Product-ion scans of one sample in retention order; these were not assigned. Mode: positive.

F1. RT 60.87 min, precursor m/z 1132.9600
- 551.321 | 5
- 970.718 | 100
- 971.720 | 27

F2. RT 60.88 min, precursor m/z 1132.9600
- 346.026 | 5
- 511.791 | 14
- 532.549 | 6
- 629.071 | 21
- 645.022 | 23
- 646.887 | 34
- 809.025 | 11
- 866.980 | 12
- 970.055 | 5
- 971.015 | 100
- 972.043 | 29
- 982.690 | 5
- 1047.354 | 18
- 1074.324 | 9

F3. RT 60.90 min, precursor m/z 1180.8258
- 481.951 | 24
- 529.775 | 18
- 552.632 | 18
- 569.115 | 21
- 570.529 | 21
- 596.863 | 31
- 606.792 | 18
- 614.791 | 30
- 676.949 | 70
- 695.122 | 54
- 793.803 | 39
- 857.019 | 20
- 989.235 | 48
- 1018.324 | 47
- 1019.190 | 100
- 1123.163 | 47
- 1134.721 | 74
- 1163.128 | 24

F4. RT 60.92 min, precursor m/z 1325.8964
- 356.872 | 16
- 414.088 | 38
- 651.362 | 19
- 675.873 | 70
- 686.886 | 14
- 697.629 | 28
- 738.022 | 17
- 750.770 | 35
- 760.997 | 100
- 765.586 | 13
- 963.832 | 45
- 982.118 | 46
- 1013.215 | 25
- 1100.173 | 32
- 1100.788 | 13
- 1269.318 | 88
- 1307.523 | 19
- 1308.242 | 25

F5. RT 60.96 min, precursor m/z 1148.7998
- 470.793 | 68
- 521.534 | 61
- 545.494 | 81
- 546.513 | 61
- 547.383 | 51
- 561.380 | 45
- 660.966 | 53
- 806.995 | 45
- 811.043 | 42
- 848.970 | 59
- 980.164 | 53
- 987.169 | 67
- 994.071 | 76
- 998.441 | 63
- 1037.092 | 76
- 1051.244 | 52
- 1130.826 | 100
- 1132.023 | 84

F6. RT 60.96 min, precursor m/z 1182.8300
- 419.433 | 21
- 523.463 | 28
- 525.500 | 19
- 527.579 | 21
- 551.574 | 21
- 570.542 | 30
- 580.266 | 38
- 597.867 | 22
- 607.630 | 60
- 677.858 | 35
- 679.498 | 20
- 696.065 | 26
- 696.950 | 99
- 857.126 | 21
- 858.124 | 43
- 997.174 | 53
- 1021.102 | 100
- 1021.911 | 26

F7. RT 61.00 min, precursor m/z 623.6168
- 104.878 | 22
- 168.928 | 21
- 171.856 | 23
- 264.270 | 33
- 265.268 | 29
- 282.282 | 41
- 283.284 | 44
- 300.289 | 39
- 301.295 | 31
- 370.270 | 22
- 511.260 | 73
- 518.007 | 25
- 551.315 | 64
- 567.327 | 78
- 582.442 | 23
- 604.637 | 43
- 605.651 | 100
- 613.531 | 23

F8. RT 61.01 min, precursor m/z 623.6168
- 565.802 | 100
- 566.748 | 4
- 567.585 | 32
- 578.818 | 5
- 604.964 | 33
- 605.856 | 72
- 606.771 | 16

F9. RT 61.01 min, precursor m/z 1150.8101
- 309.358 | 39
- 387.378 | 20
- 422.399 | 20
- 522.533 | 37
- 568.542 | 22
- 574.942 | 35
- 588.622 | 31
- 590.438 | 23
- 812.875 | 19
- 870.783 | 27
- 898.107 | 25
- 905.277 | 19
- 989.219 | 28
- 996.344 | 18
- 1012.222 | 18
- 1077.280 | 18
- 1091.314 | 18
- 1133.217 | 100

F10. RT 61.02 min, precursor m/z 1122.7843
- 380.422 | 28
- 462.451 | 27
- 494.477 | 31
- 520.577 | 70
- 522.915 | 26
- 602.198 | 33
- 618.939 | 74
- 636.969 | 47
- 653.852 | 39
- 753.258 | 26
- 799.044 | 27
- 863.276 | 26
- 948.958 | 53
- 1011.358 | 100
- 1060.083 | 31
- 1064.048 | 49
- 1105.238 | 67
- 1106.178 | 35

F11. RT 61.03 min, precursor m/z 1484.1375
- 364.340 | 18
- 391.395 | 4
- 392.402 | 34
- 589.722 | 10
- 613.681 | 13
- 730.156 | 7
- 730.827 | 52
- 736.763 | 8
- 753.581 | 4
- 754.762 | 100
- 780.843 | 8
- 977.104 | 21
- 980.989 | 20

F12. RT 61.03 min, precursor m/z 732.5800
- 184.074 | 100
- 339.290 | 7
- 340.293 | 10
- 341.296 | 5
- 364.262 | 5
- 365.265 | 6
- 367.321 | 25
- 368.325 | 43
- 369.327 | 24

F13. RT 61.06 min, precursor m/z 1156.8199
- 470.723 | 26
- 497.812 | 57
- 556.639 | 33
- 586.925 | 25
- 651.715 | 19
- 669.074 | 23
- 669.917 | 91
- 670.863 | 82
- 768.016 | 20
- 811.892 | 45
- 832.114 | 34
- 981.359 | 43
- 994.143 | 35
- 995.049 | 100
- 1010.249 | 45
- 1102.997 | 18
- 1113.180 | 46
- 1139.183 | 73

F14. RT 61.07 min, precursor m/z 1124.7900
- 475.572 | 9
- 500.802 | 5
- 512.500 | 5
- 522.625 | 100
- 549.379 | 6
- 603.937 | 7
- 786.939 | 5
- 852.514 | 11
- 860.792 | 12
- 918.978 | 5
- 926.963 | 9
- 961.477 | 14
- 970.148 | 6
- 1007.142 | 11
- 1013.065 | 8
- 1050.196 | 5
- 1059.598 | 10
- 1107.291 | 27

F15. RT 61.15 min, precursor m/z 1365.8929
- 468.921 | 39
- 759.711 | 19
- 772.959 | 68
- 773.800 | 28
- 779.623 | 68
- 805.502 | 21
- 814.765 | 28
- 1001.082 | 38
- 1110.321 | 32
- 1145.204 | 59
- 1163.191 | 27
- 1254.469 | 20
- 1274.797 | 34
- 1292.269 | 100
- 1305.887 | 27
- 1334.266 | 35
- 1347.482 | 21
- 1348.341 | 84

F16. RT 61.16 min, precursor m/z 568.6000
- 97.101 | 2
- 266.284 | 2
- 267.269 | 26
- 268.272 | 27
- 269.275 | 3
- 284.295 | 5
- 296.331 | 4
- 300.326 | 33
- 302.306 | 3
- 312.327 | 2
- 550.543 | 2
- 550.613 | 2
- 568.602 | 100

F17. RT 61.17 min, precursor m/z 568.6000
- 513.558 | 8
- 532.757 | 10
- 549.823 | 12
- 550.793 | 100
- 551.743 | 11

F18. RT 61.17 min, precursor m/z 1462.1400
- 364.400 | 13
- 365.406 | 8
- 367.412 | 7
- 392.371 | 27
- 393.390 | 18
- 394.450 | 4
- 589.706 | 11
- 590.728 | 17
- 591.753 | 6
- 713.898 | 7
- 730.783 | 60
- 731.750 | 100
- 732.750 | 47
- 954.146 | 9
- 955.110 | 9
- 982.189 | 26
- 983.091 | 19

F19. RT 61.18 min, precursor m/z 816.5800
- 184.203 | 42
- 185.225 | 12
- 186.157 | 5
- 631.815 | 100
- 798.950 | 7

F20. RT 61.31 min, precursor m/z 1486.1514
- 390.464 | 21
- 418.510 | 13
- 419.512 | 4
- 589.872 | 12
- 590.857 | 14
- 615.823 | 21
- 616.862 | 11
- 730.819 | 37
- 731.809 | 59
- 732.861 | 4
- 739.985 | 5
- 756.733 | 97
- 757.923 | 100
- 979.205 | 10
- 980.160 | 25
- 1007.255 | 17
- 1008.161 | 31

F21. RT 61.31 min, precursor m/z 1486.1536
- 339.413 | 12
- 392.427 | 31
- 589.867 | 15
- 615.832 | 13
- 730.791 | 65
- 731.988 | 7
- 738.812 | 9
- 755.673 | 15
- 756.801 | 100
- 757.934 | 4
- 979.092 | 14
- 1007.161 | 27

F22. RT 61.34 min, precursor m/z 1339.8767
- 553.819 | 21
- 744.965 | 15
- 746.888 | 14
- 771.859 | 10
- 772.902 | 47
- 774.863 | 100
- 788.868 | 27
- 800.834 | 12
- 817.040 | 15
- 876.635 | 11
- 905.825 | 15
- 957.143 | 33
- 1035.000 | 14
- 1076.415 | 14
- 1119.127 | 46
- 1137.086 | 22
- 1202.905 | 11
- 1322.412 | 73

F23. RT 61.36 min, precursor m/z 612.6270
- 436.664 | 7
- 468.701 | 4
- 482.660 | 15
- 496.687 | 8
- 510.723 | 5
- 524.725 | 4
- 538.744 | 5
- 552.761 | 7
- 566.801 | 6
- 578.846 | 7
- 594.839 | 100
- 595.802 | 4

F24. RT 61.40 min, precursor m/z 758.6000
- 184.099 | 42
- 339.393 | 5
- 340.405 | 7
- 365.364 | 17
- 366.392 | 7
- 367.440 | 14
- 390.391 | 57
- 391.412 | 100
- 392.403 | 49
- 394.438 | 8
- 395.457 | 5
- 418.439 | 21
- 419.470 | 39
- 420.436 | 26
- 617.808 | 15
- 739.832 | 10
- 740.814 | 52

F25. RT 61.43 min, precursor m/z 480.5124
- 139.979 | 6
- 198.185 | 7
- 308.317 | 19
- 340.299 | 8
- 379.448 | 11
- 430.520 | 10
- 433.324 | 8
- 438.669 | 9
- 444.529 | 10
- 462.539 | 100
- 463.548 | 26

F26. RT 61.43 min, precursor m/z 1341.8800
- 568.835 | 17
- 747.107 | 29
- 748.901 | 37
- 773.036 | 27
- 774.167 | 51
- 774.959 | 100
- 775.758 | 38
- 776.862 | 18
- 794.026 | 14
- 818.873 | 9
- 862.949 | 9
- 881.384 | 8
- 1048.170 | 9
- 1050.146 | 27
- 1203.306 | 23
- 1211.886 | 11
- 1255.642 | 20
- 1324.970 | 10

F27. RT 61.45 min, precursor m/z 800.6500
- 184.192 | 73
- 657.904 | 7
- 658.859 | 12
- 659.811 | 100

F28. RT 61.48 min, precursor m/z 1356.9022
- 743.884 | 13
- 746.837 | 27
- 750.070 | 14
- 761.913 | 46
- 769.074 | 12
- 775.019 | 22
- 775.656 | 13
- 789.079 | 100
- 789.911 | 71
- 791.163 | 19
- 890.991 | 15
- 924.198 | 14
- 985.563 | 10
- 1067.083 | 18
- 1245.419 | 35
- 1321.655 | 12
- 1322.594 | 14
- 1340.498 | 10

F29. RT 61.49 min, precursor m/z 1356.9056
- 396.662 | 7
- 596.764 | 8
- 629.673 | 7
- 671.519 | 8
- 745.955 | 8
- 749.872 | 10
- 760.914 | 61
- 762.046 | 13
- 772.916 | 16
- 788.363 | 52
- 789.057 | 100
- 790.003 | 54
- 791.469 | 9
- 795.953 | 6
- 1153.059 | 8
- 1154.219 | 10
- 1296.588 | 6
- 1340.912 | 11

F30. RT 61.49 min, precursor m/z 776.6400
- 146.982 | 4
- 184.073 | 100
- 185.077 | 20
- 186.078 | 7
- 652.600 | 21

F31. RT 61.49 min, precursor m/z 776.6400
- 184.138 | 58
- 185.158 | 11
- 652.842 | 100
- 733.763 | 5

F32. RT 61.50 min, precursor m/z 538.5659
- 95.086 | 4
- 97.101 | 4
- 109.101 | 5
- 123.117 | 4
- 183.175 | 9
- 239.237 | 100
- 267.268 | 95
- 299.062 | 5
- 300.326 | 4
- 301.059 | 7
- 323.331 | 6
- 417.036 | 4
- 508.546 | 19
- 520.545 | 31

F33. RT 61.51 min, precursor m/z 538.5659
- 282.299 | 4
- 480.775 | 7
- 503.735 | 25
- 505.196 | 11
- 508.806 | 9
- 520.001 | 7
- 520.925 | 100
- 521.746 | 19

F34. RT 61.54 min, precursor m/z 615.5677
- 414.749 | 8
- 441.686 | 9
- 442.705 | 12
- 456.720 | 4
- 469.782 | 5
- 470.755 | 8
- 503.702 | 4
- 557.784 | 10
- 559.679 | 9
- 568.949 | 4
- 569.870 | 5
- 579.843 | 9
- 580.911 | 4
- 596.918 | 72
- 597.837 | 100
- 598.921 | 7

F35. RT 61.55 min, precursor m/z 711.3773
- 319.396 | 19
- 337.386 | 100
- 340.090 | 23
- 580.641 | 5
- 586.748 | 4
- 590.810 | 5
- 612.733 | 5
- 655.704 | 8
- 692.903 | 31
- 693.864 | 31
- 694.537 | 52

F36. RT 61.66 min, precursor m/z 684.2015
- 149.045 | 29
- 167.056 | 11
- 221.085 | 32
- 223.064 | 6
- 225.043 | 31
- 239.095 | 22
- 281.052 | 10
- 285.010 | 24
- 299.062 | 19
- 341.018 | 45
- 355.071 | 52
- 359.029 | 100
- 400.985 | 10
- 418.996 | 8
- 429.090 | 28
- 475.004 | 6

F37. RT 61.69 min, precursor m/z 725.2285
- 364.400 | 34
- 390.446 | 15
- 468.334 | 8
- 577.792 | 8
- 603.766 | 10
- 608.857 | 20
- 661.859 | 16
- 666.748 | 31
- 667.986 | 11
- 668.813 | 31
- 669.770 | 89
- 681.657 | 41
- 682.686 | 13
- 688.811 | 8
- 689.988 | 14
- 706.848 | 100
- 707.865 | 86
- 708.691 | 10

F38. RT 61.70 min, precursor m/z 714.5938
- 551.808 | 11
- 568.844 | 12
- 569.853 | 11
- 573.792 | 16
- 596.863 | 80
- 597.932 | 74
- 627.741 | 31
- 650.930 | 8
- 655.874 | 9
- 656.820 | 10
- 657.814 | 14
- 658.754 | 8
- 668.971 | 8
- 677.946 | 92
- 678.972 | 23
- 695.916 | 78
- 696.934 | 100
- 697.905 | 22

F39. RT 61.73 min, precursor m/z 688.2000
- 149.045 | 34
- 221.084 | 20
- 223.080 | 21
- 225.043 | 26
- 227.039 | 23
- 287.006 | 18
- 343.015 | 37
- 355.070 | 17
- 357.067 | 51
- 358.068 | 22
- 359.034 | 29
- 360.029 | 34
- 361.026 | 100
- 362.027 | 39
- 363.024 | 36
- 431.087 | 26
- 432.087 | 19
- 433.085 | 20

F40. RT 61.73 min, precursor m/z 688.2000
- 341.241 | 5
- 342.247 | 7
- 343.211 | 14
- 344.253 | 7
- 345.210 | 7
- 355.280 | 4
- 356.318 | 9
- 357.272 | 21
- 358.253 | 10
- 359.261 | 8
- 429.309 | 13
- 430.301 | 26
- 431.317 | 100
- 432.311 | 61
- 433.275 | 77
- 433.930 | 4
- 671.185 | 4

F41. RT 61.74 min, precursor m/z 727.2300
- 365.429 | 57
- 388.453 | 76
- 391.461 | 28
- 415.418 | 18
- 419.434 | 16
- 586.727 | 46
- 595.851 | 57
- 596.858 | 100
- 609.912 | 19
- 625.019 | 25
- 625.861 | 16
- 627.776 | 72
- 628.813 | 55
- 669.379 | 19
- 670.737 | 35
- 708.827 | 92
- 709.912 | 99
- 711.028 | 17

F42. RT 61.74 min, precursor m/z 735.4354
- 184.187 | 91
- 185.188 | 7
- 322.176 | 47
- 378.791 | 13
- 495.579 | 4
- 591.757 | 6
- 592.853 | 15
- 593.788 | 70
- 594.795 | 19
- 615.827 | 11
- 637.817 | 15
- 689.110 | 7
- 689.747 | 31
- 690.709 | 34
- 716.922 | 17
- 718.366 | 100
- 719.070 | 6

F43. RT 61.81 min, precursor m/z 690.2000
- 343.244 | 5
- 344.226 | 4
- 345.181 | 5
- 357.228 | 7
- 358.214 | 8
- 359.312 | 8
- 431.296 | 20
- 432.265 | 30
- 433.267 | 55
- 434.261 | 30
- 435.259 | 24
- 633.664 | 100
- 634.690 | 76
- 671.950 | 6
- 672.955 | 6

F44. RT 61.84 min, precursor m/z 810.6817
- 146.982 | 34
- 184.073 | 99
- 207.998 | 13
- 252.269 | 5
- 264.269 | 19
- 603.536 | 4
- 605.548 | 10
- 626.583 | 13
- 627.590 | 100
- 751.584 | 44

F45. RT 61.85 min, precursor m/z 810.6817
- 184.108 | 5
- 627.736 | 6
- 630.841 | 15
- 648.769 | 5
- 750.871 | 8
- 751.801 | 100
- 792.923 | 17

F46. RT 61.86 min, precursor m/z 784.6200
- 184.132 | 15
- 390.442 | 79
- 391.438 | 100
- 392.418 | 48
- 393.475 | 22
- 394.476 | 31
- 395.460 | 20
- 418.441 | 8
- 419.460 | 13
- 420.452 | 7
- 643.812 | 11
- 724.658 | 6
- 725.820 | 6
- 765.794 | 17
- 766.854 | 36

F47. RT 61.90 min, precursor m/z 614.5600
- 264.269 | 57
- 265.273 | 27
- 324.362 | 26
- 325.366 | 29
- 352.395 | 26
- 353.397 | 53
- 370.368 | 23
- 371.372 | 41
- 381.428 | 60
- 382.432 | 26
- 398.399 | 42
- 399.403 | 96
- 400.406 | 40
- 426.430 | 41
- 427.434 | 100
- 428.437 | 53
- 595.621 | 40
- 596.633 | 21

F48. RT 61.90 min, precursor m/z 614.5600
- 355.824 | 5
- 382.668 | 7
- 426.671 | 14
- 469.696 | 13
- 483.722 | 10
- 579.780 | 32
- 595.877 | 100
- 596.843 | 62
- 597.733 | 31

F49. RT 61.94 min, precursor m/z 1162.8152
- 237.241 | 15
- 630.835 | 15
- 646.467 | 20
- 657.834 | 49
- 658.826 | 100
- 660.856 | 31
- 664.788 | 17
- 675.932 | 51
- 676.934 | 74
- 839.074 | 22
- 983.306 | 19
- 1000.988 | 73
- 1021.219 | 19
- 1103.327 | 26
- 1110.392 | 23
- 1113.337 | 18
- 1135.911 | 13
- 1145.004 | 44

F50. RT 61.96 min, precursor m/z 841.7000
- 184.141 | 100
- 185.126 | 23
- 186.099 | 6
- 656.802 | 20
- 782.909 | 9
- 783.815 | 7
- 824.022 | 35

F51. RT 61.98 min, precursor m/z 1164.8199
- 488.762 | 40
- 508.703 | 31
- 522.564 | 34
- 576.715 | 36
- 580.463 | 52
- 602.621 | 40
- 677.028 | 100
- 680.763 | 48
- 681.800 | 46
- 779.932 | 31
- 867.898 | 31
- 977.110 | 37
- 1003.035 | 53
- 1011.094 | 60
- 1012.615 | 67
- 1026.515 | 58
- 1053.115 | 48
- 1083.574 | 70

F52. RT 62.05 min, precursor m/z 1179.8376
- 269.855 | 24
- 283.336 | 29
- 499.027 | 39
- 526.434 | 26
- 568.651 | 27
- 621.604 | 24
- 701.692 | 40
- 741.946 | 32
- 800.003 | 39
- 806.720 | 26
- 829.643 | 31
- 842.887 | 49
- 937.474 | 23
- 1019.130 | 100
- 1107.554 | 29
- 1156.778 | 48
- 1163.418 | 72
- 1164.313 | 36

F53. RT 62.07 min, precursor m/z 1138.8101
- 485.580 | 26
- 536.644 | 29
- 563.722 | 46
- 608.685 | 30
- 631.913 | 41
- 632.887 | 26
- 633.936 | 23
- 634.965 | 72
- 648.950 | 25
- 796.313 | 44
- 949.404 | 24
- 952.141 | 23
- 977.107 | 65
- 1007.898 | 26
- 1027.083 | 65
- 1103.330 | 43
- 1104.690 | 27
- 1121.164 | 100

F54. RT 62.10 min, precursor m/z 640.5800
- 242.248 | 6
- 264.269 | 100
- 266.284 | 8
- 283.264 | 5
- 284.294 | 9
- 292.300 | 51
- 296.332 | 21
- 311.295 | 4
- 352.393 | 4
- 450.505 | 5
- 464.520 | 7
- 482.493 | 5
- 496.509 | 20
- 510.526 | 28
- 524.541 | 15
- 538.556 | 5
- 622.603 | 19
- 622.664 | 10

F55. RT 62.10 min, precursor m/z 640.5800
- 292.364 | 16
- 339.388 | 6
- 340.394 | 13
- 341.391 | 8
- 464.685 | 4
- 496.662 | 8
- 510.690 | 12
- 524.793 | 6
- 584.599 | 6
- 605.739 | 16
- 621.880 | 22
- 622.827 | 100
- 623.748 | 22

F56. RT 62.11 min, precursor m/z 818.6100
- 184.131 | 52
- 185.110 | 17
- 186.162 | 5
- 632.732 | 5
- 633.771 | 100
- 656.911 | 5
- 677.883 | 5
- 801.073 | 8

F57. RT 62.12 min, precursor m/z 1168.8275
- 507.459 | 11
- 514.459 | 9
- 564.535 | 12
- 572.597 | 15
- 582.580 | 12
- 588.257 | 10
- 683.027 | 100
- 1007.253 | 88
- 1008.203 | 12
- 1049.245 | 10
- 1056.346 | 13
- 1088.058 | 48
- 1088.718 | 53
- 1109.400 | 11
- 1125.434 | 17
- 1129.993 | 23
- 1137.352 | 12
- 1151.273 | 35

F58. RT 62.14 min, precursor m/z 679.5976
- 184.073 | 10
- 440.206 | 8
- 441.210 | 5
- 510.285 | 11
- 511.287 | 19
- 566.348 | 42
- 567.350 | 100
- 619.650 | 6
- 623.411 | 24

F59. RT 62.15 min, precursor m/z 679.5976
- 567.564 | 9
- 619.895 | 7
- 622.702 | 21
- 623.620 | 100
- 660.913 | 7
- 661.810 | 23
- 662.839 | 7

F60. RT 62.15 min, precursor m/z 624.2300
- 149.045 | 41
- 167.056 | 15
- 221.084 | 100
- 225.043 | 74
- 227.022 | 4
- 239.095 | 66
- 281.051 | 21
- 295.103 | 68
- 299.062 | 39
- 313.114 | 13
- 355.070 | 11
- 359.029 | 4
- 369.122 | 29

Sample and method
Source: Homo sapiens
Acquired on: LTQ Orbitrap Velos
Sample: treatment: mock infection; material: primary human airway epithelial cells; method: lipidomics LC-MS/MS positive mode, HSS T3 column, LTQ Orbitrap Velos; time: 24 h
Title: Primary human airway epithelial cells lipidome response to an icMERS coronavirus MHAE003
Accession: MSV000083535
